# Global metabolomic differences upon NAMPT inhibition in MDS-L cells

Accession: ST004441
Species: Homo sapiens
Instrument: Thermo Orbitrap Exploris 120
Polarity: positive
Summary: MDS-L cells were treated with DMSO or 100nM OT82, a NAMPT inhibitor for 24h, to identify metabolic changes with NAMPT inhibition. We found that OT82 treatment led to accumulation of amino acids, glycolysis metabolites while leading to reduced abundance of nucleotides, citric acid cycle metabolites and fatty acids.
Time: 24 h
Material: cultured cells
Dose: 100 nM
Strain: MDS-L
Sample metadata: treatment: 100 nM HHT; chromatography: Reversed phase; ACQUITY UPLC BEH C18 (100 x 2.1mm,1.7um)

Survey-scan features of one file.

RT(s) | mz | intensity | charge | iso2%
243 | 278.291 | 1.1e5 | - | -
243 | 135.970 | 9.1e4 | - | -
243 | 102.533 | 8.0e4 | - | -
243 | 98.497 | 4.5e4 | - | -
243 | 170.488 | 1.3e5 | - | -
243 | 369.460 | 1.1e5 | - | -
243 | 247.167 | 6.5e4 | - | -
244 | 107.020 | 5.1e5 | - | -
244 | 285.894 | 2.3e5 | - | -
244 | 213.946 | 2.2e5 | - | -
244 | 172.991 | 1.4e5 | - | -
244 | 96.011 | 1.2e5 | - | -
244 | 119.536 | 9.7e4 | - | -
244 | 238.462 | 6.3e4 | - | -
244 | 295.871 | 6.0e4 | - | -
244 | 118.029 | 1.3e5 | - | -
244 | 261.491 | 1.0e5 | - | -
244 | 114.055 | 8.9e4 | - | -
244 | 120.013 | 5.3e4 | - | -
244 | 301.474 | 4.2e5 | - | -
244 | 119.029 | 3.9e5 | - | -
244 | 140.981 | 1.1e5 | - | -
244 | 78.500 | 1.1e5 | - | -
244 | 155.967 | 7.3e4 | - | -
244 | 405.824 | 4.5e4 | - | -
244 | 117.530 | 3.0e5 | - | -
244 | 321.987 | 2.6e5 | - | -
244 | 133.975 | 1.5e5 | - | -
244 | 96.011 | 1.4e5 | - | -
244 | 103.009 | 9.0e4 | - | -
244 | 174.957 | 6.9e4 | - | -
244 | 226.012 | 6.8e4 | - | -
244 | 163.491 | 6.2e4 | - | -
245 | 114.961 | 1.1e5 | - | -
245 | 117.538 | 8.8e4 | - | -
245 | 348.947 | 2.4e5 | - | -
245 | 96.961 | 1.9e5 | - | -
245 | 259.154 | 6.4e4 | - | -
245 | 144.957 | 5.6e4 | - | -
245 | 113.029 | 2.1e5 | - | -
245 | 188.000 | 1.6e5 | - | -
245 | 300.921 | 1.4e5 | - | -
245 | 78.500 | 1.1e5 | - | -
245 | 119.523 | 9.5e4 | - | -
245 | 120.026 | 9.0e4 | - | -
245 | 130.979 | 8.3e4 | - | -
245 | 201.976 | 6.6e4 | - | -
245 | 371.446 | 6.4e4 | - | -
245 | 98.527 | 5.4e4 | - | -
245 | 156.994 | 5.1e4 | - | -
246 | 336.935 | 1.2e5 | - | -
246 | 358.454 | 1.0e5 | - | -
246 | 106.022 | 8.5e4 | - | -
246 | 302.916 | 8.1e4 | - | -
246 | 233.470 | 8.0e4 | - | -
246 | 328.434 | 7.0e4 | - | -
246 | 172.996 | 5.1e4 | - | -
246 | 96.961 | 1.6e5 | - | -
246 | 168.484 | 1.1e5 | - | -
246 | 201.984 | 8.2e4 | - | -
246 | 200.991 | 8.0e4 | - | -
246 | 114.972 | 2.3e5 | - | -
246 | 351.436 | 1.8e5 | - | -
246 | 163.990 | 1.1e5 | - | -
246 | 261.465 | 1.1e5 | - | -
246 | 89.002 | 1.1e5 | - | -
246 | 108.015 | 9.9e4 | - | -
246 | 69.495 | 8.9e4 | - | -
246 | 69.994 | 7.7e4 | - | -
246 | 302.896 | 7.1e4 | - | -
246 | 152.489 | 6.7e4 | - | -
246 | 277.860 | 6.3e4 | - | -
246 | 255.232 | 5.9e4 | - | -
247 | 98.016 | 3.1e5 | - | -
247 | 83.038 | 1.1e5 | - | -
247 | 249.957 | 9.0e4 | - | -
247 | 214.004 | 9.0e4 | - | -
247 | 213.442 | 6.2e4 | - | -
247 | 91.505 | 4.8e5 | - | -
247 | 193.989 | 1.2e5 | - | -
247 | 173.001 | 8.5e4 | - | -
247 | 92.014 | 6.9e4 | - | -
247 | 154.475 | 5.8e4 | - | -
247 | 252.937 | 5.0e4 | - | -
247 | 320.884 | 4.7e4 | - | -
247 | 169.977 | 2.0e5 | - | -
247 | 91.028 | 1.6e5 | - | -
247 | 133.975 | 1.1e5 | - | -
247 | 271.227 | 5.9e4 | - | -
247 | 226.954 | 5.5e4 | - | -
247 | 299.913 | 2.6e5 | - | -
247 | 156.976 | 1.7e5 | - | -
247 | 183.982 | 1.7e5 | - | -
247 | 356.955 | 9.4e4 | - | -
247 | 199.975 | 7.9e4 | - | -
247 | 119.957 | 6.2e4 | - | -
247 | 278.897 | 5.8e4 | - | -
247 | 225.987 | 5.8e4 | - | -
247 | 297.243 | 5.3e4 | - | -
248 | 200.000 | 3.1e5 | - | -
